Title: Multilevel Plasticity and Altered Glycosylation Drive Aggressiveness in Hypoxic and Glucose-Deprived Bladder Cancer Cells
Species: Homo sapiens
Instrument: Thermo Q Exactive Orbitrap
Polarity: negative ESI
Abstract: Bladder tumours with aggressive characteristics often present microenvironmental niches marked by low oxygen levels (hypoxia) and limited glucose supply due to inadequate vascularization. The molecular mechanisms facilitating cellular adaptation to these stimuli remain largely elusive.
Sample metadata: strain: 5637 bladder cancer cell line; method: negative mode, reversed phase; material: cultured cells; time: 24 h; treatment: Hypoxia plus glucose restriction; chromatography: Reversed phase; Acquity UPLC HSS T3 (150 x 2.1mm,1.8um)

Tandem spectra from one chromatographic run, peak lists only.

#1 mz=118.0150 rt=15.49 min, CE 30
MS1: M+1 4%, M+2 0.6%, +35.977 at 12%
66.0086 Th, 100
118.0152 Th, 74
100.9249 Th, 8

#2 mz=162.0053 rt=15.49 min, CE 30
118.0151 Th, 100
66.0086 Th, 55
61.9872 Th, 37
118.9920 Th, 4
143.8649 Th, 3
133.9841 Th, 2
119.8686 Th, 2
88.9906 Th, 2

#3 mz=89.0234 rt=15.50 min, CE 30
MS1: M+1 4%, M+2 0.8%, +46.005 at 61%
89.0234 Th, 100
70.3249 Th, 4

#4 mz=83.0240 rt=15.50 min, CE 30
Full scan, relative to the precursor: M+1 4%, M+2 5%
83.0240 Th, 100
61.8517 Th, 2
58.3874 Th, 2
52.7335 Th, 2
62.4299 Th, 2
56.6685 Th, 2

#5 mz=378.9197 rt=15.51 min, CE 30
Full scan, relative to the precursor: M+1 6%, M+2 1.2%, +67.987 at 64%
174.9559 Th, 100
146.9606 Th, 53
242.9442 Th, 11
118.9655 Th, 3

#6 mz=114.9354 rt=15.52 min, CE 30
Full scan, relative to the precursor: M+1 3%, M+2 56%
114.9355 Th, 100
102.9878 Th, 31
86.9928 Th, 16
70.9976 Th, 11
71.0490 Th, 7

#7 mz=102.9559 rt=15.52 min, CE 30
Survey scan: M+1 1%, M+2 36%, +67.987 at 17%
87.9243 Th, 100
74.9925 Th, 58
91.9315 Th, 9
89.1102 Th, 8
59.0125 Th, 7

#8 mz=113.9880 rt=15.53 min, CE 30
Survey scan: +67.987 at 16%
102.9878 Th, 100
86.9928 Th, 37
70.9976 Th, 16
71.0491 Th, 7
68.9945 Th, 5
84.9895 Th, 3
72.9142 Th, 2
85.0274 Th, 2

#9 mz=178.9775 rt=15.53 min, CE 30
134.9873 Th, 100
90.9971 Th, 68
150.9536 Th, 22
114.9355 Th, 17
57.9745 Th, 13
178.9776 Th, 10
122.9584 Th, 9
91.9220 Th, 2

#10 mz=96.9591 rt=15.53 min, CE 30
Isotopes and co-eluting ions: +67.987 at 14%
96.9591 Th, 100
79.9562 Th, 6

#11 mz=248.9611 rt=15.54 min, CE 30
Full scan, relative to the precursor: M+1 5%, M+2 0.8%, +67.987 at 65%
112.9847 Th, 100
180.9123 Th, 73
152.9171 Th, 28
148.9062 Th, 12
164.9811 Th, 3
141.0157 Th, 3

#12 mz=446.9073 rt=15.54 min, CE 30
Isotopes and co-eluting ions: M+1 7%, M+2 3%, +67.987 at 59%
174.9558 Th, 100
146.9605 Th, 44
242.9445 Th, 17
164.9751 Th, 2
310.8719 Th, 2

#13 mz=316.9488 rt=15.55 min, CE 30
112.9847 Th, 100
102.9479 Th, 37
146.9380 Th, 36
180.9128 Th, 31
190.9286 Th, 18
110.9422 Th, 15
99.9246 Th, 6
248.9015 Th, 6
145.9412 Th, 6
152.9165 Th, 5
87.9241 Th, 5
164.9756 Th, 5
101.9512 Th, 4
136.9094 Th, 3
233.7509 Th, 3
60.9997 Th, 3

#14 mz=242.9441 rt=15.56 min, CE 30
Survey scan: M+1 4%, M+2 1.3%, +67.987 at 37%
146.9606 Th, 100
174.9558 Th, 65
118.9655 Th, 14

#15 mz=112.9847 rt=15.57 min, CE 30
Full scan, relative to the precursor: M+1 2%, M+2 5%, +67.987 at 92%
68.9946 Th, 100
84.9895 Th, 50
97.5243 Th, 10
107.4425 Th, 9
91.4767 Th, 9
76.0000 Th, 9
67.6309 Th, 8
65.4871 Th, 8
60.5117 Th, 8
108.5521 Th, 8
56.3375 Th, 8
59.3785 Th, 7

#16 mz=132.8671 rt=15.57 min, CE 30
132.8671 Th, 100
104.9855 Th, 2
89.9400 Th, 1

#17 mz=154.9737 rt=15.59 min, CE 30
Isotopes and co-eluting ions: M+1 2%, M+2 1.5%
110.9835 Th, 100
66.9933 Th, 33
154.9736 Th, 8
57.9745 Th, 3

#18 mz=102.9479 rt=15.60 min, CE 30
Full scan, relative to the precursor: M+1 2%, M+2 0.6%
87.9243 Th, 100
74.9926 Th, 4
83.9040 Th, 4

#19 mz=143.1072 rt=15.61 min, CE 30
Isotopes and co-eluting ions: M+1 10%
143.1072 Th, 100
79.9563 Th, 44
98.9061 Th, 28
75.0076 Th, 6
73.0757 Th, 3
80.9915 Th, 3

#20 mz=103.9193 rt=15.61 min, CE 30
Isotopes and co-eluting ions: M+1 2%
103.9193 Th, 100
87.9243 Th, 10
51.9970 Th, 1

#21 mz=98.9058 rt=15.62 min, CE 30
98.9059 Th, 100
87.0690 Th, 2

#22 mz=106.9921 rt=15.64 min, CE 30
63.0020 Th, 100
94.9921 Th, 47
76.9813 Th, 7
106.9921 Th, 6
58.9706 Th, 3

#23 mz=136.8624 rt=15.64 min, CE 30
136.8621 Th, 100
92.9190 Th, 47
92.9928 Th, 17
93.0448 Th, 7
93.0335 Th, 5
109.0510 Th, 2
108.0208 Th, 2
87.9243 Th, 1

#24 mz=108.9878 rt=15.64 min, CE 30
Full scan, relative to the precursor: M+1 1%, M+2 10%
64.9977 Th, 100
96.9875 Th, 19
108.9877 Th, 4
95.9266 Th, 4
78.9770 Th, 3
64.9450 Th, 3

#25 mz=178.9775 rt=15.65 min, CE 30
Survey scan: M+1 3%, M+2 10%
134.9873 Th, 100
90.9971 Th, 70
178.9776 Th, 10

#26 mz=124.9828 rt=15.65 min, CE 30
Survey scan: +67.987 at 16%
80.9927 Th, 100
96.9877 Th, 22

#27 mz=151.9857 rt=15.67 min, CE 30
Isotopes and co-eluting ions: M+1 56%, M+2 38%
108.9878 Th, 100
64.9977 Th, 39
106.9921 Th, 25
63.0020 Th, 16
107.9954 Th, 6
96.9879 Th, 2

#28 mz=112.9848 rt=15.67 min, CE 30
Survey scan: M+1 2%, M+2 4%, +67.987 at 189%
68.9945 Th, 100
84.9896 Th, 14
69.0332 Th, 8
93.0548 Th, 7

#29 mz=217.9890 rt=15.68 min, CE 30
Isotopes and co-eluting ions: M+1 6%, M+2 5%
84.0080 Th, 100
130.0083 Th, 88
173.9986 Th, 87
127.9928 Th, 27
86.0182 Th, 25
171.9832 Th, 24
217.9889 Th, 16
106.9922 Th, 14
150.9827 Th, 13
94.9921 Th, 9
155.9883 Th, 8
164.9774 Th, 4
78.9970 Th, 4
63.0021 Th, 4
127.8699 Th, 3
76.9813 Th, 2

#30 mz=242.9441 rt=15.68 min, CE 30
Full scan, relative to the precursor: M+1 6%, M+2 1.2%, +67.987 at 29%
146.9606 Th, 100
174.9558 Th, 71
118.9656 Th, 18
186.8859 Th, 6
102.9480 Th, 3
152.9122 Th, 3

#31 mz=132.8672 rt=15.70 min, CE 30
132.8672 Th, 100
51.9745 Th, 1
58.9523 Th, 1

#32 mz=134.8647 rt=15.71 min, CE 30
134.8646 Th, 100
90.9971 Th, 35
86.9027 Th, 1

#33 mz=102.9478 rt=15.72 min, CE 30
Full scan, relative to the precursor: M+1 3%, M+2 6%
87.9243 Th, 100
57.0332 Th, 10
59.0125 Th, 9
63.9588 Th, 7
53.9146 Th, 7
58.8982 Th, 6

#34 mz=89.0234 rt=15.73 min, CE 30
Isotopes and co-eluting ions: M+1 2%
89.0233 Th, 100
77.2915 Th, 2
54.1803 Th, 2
59.0127 Th, 2
72.8940 Th, 2

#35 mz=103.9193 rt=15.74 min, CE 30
103.9193 Th, 100
87.9242 Th, 4
73.0662 Th, 1
81.0654 Th, 1

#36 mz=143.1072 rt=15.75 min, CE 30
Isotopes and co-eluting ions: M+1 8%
143.1071 Th, 100
98.9597 Th, 9

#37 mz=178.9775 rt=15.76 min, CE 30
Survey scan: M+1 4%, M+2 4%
134.9873 Th, 100
90.9971 Th, 74
178.9776 Th, 12

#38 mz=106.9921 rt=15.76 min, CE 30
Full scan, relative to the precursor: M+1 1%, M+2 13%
63.0020 Th, 100
94.9921 Th, 46
76.9813 Th, 9
106.9920 Th, 6
58.9706 Th, 3

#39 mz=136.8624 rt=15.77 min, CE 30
136.8622 Th, 100
92.9190 Th, 77
93.0335 Th, 11
92.9928 Th, 10
93.0445 Th, 3
108.0207 Th, 3
122.8946 Th, 2

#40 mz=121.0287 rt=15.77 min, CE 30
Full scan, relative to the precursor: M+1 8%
121.0286 Th, 100
93.0334 Th, 21
94.0286 Th, 4
61.9868 Th, 4
52.0649 Th, 3
51.9367 Th, 3

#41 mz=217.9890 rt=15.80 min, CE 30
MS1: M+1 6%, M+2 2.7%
84.0080 Th, 100
173.9987 Th, 91
130.0083 Th, 87
127.8695 Th, 35
127.9925 Th, 31
86.0181 Th, 27
171.9823 Th, 25
159.8599 Th, 15
106.9920 Th, 14
217.9889 Th, 12
150.9823 Th, 11
112.9850 Th, 7
94.9918 Th, 7
164.9649 Th, 6
78.9970 Th, 5
155.9877 Th, 4
128.8776 Th, 4
154.9474 Th, 3
200.1114 Th, 3
68.9944 Th, 2
58.9566 Th, 2
66.9769 Th, 2

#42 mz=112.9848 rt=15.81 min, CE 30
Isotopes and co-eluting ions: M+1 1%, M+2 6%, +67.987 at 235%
68.9946 Th, 100

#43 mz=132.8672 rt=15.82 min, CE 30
132.8672 Th, 100
103.9194 Th, 2
89.1638 Th, 1

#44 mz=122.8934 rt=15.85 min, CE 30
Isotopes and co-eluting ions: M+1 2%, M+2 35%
78.9970 Th, 100
122.8936 Th, 47
94.9921 Th, 39
87.9242 Th, 20
95.0130 Th, 13
105.9350 Th, 5
76.9817 Th, 3
77.0396 Th, 2

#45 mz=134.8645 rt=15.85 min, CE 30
134.8647 Th, 100
90.9971 Th, 99
103.9192 Th, 8
104.9270 Th, 6
87.9240 Th, 3
94.9917 Th, 3
90.9233 Th, 3
58.9706 Th, 2

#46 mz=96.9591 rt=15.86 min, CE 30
96.9591 Th, 100
78.9579 Th, 7
79.9562 Th, 5

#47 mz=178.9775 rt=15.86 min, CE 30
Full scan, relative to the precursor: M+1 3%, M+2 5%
134.9873 Th, 100
90.9971 Th, 69
178.9775 Th, 9

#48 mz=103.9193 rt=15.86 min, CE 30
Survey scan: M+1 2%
103.9193 Th, 100
87.9241 Th, 6
85.9291 Th, 1

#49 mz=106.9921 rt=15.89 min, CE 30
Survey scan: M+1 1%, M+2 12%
63.0020 Th, 100
94.9921 Th, 43
106.9921 Th, 9
103.9192 Th, 4
58.9707 Th, 4
76.9815 Th, 3

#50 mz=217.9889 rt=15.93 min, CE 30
127.8695 Th, 100
159.8596 Th, 75
84.0080 Th, 39
130.0083 Th, 34
173.9989 Th, 33
128.8774 Th, 16
124.8903 Th, 10
127.9925 Th, 10
122.8935 Th, 6
171.9831 Th, 5
150.9830 Th, 4
217.9894 Th, 4
112.9846 Th, 4
106.9918 Th, 4
86.0182 Th, 4
164.9632 Th, 4
172.9573 Th, 3
94.9921 Th, 3
191.1873 Th, 3
105.8518 Th, 2

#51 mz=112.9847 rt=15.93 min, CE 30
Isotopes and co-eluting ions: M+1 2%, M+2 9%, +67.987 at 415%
68.9946 Th, 100
69.0335 Th, 4
85.0286 Th, 3
76.0831 Th, 2
61.9872 Th, 2

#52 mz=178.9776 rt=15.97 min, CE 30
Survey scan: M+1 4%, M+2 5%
134.9873 Th, 100
90.9971 Th, 69
178.9778 Th, 11

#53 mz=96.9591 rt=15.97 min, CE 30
96.9591 Th, 100
79.9563 Th, 5
78.9579 Th, 3

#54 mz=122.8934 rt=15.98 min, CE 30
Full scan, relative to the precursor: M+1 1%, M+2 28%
78.9970 Th, 100
122.8933 Th, 96
87.9243 Th, 43
94.9920 Th, 40
105.9346 Th, 10
95.0128 Th, 10
119.1082 Th, 5

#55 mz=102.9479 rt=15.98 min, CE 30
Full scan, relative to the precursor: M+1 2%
87.9240 Th, 100
85.9288 Th, 13
98.1658 Th, 12
50.0991 Th, 12
54.7699 Th, 11
90.4534 Th, 11
64.1333 Th, 10
54.7949 Th, 10
53.2257 Th, 10

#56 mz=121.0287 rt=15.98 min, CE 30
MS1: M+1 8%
121.0287 Th, 100
93.0337 Th, 10
85.9291 Th, 6
93.1109 Th, 4
53.8942 Th, 3

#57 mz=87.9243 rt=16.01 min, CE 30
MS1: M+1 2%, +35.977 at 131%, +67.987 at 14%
87.9243 Th, 100
67.4514 Th, 5

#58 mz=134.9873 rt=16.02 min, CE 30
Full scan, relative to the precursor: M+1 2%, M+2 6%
90.9971 Th, 100
103.9193 Th, 23
104.9273 Th, 16
87.9243 Th, 14
134.9878 Th, 4
94.9918 Th, 4
90.9236 Th, 3

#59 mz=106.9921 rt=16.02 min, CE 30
63.0020 Th, 100
94.9920 Th, 48
103.9194 Th, 12
76.9813 Th, 6
98.9059 Th, 3
78.0426 Th, 2

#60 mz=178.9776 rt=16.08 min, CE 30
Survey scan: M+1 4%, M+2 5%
134.9873 Th, 100
90.9971 Th, 66
178.9774 Th, 12
104.9270 Th, 3
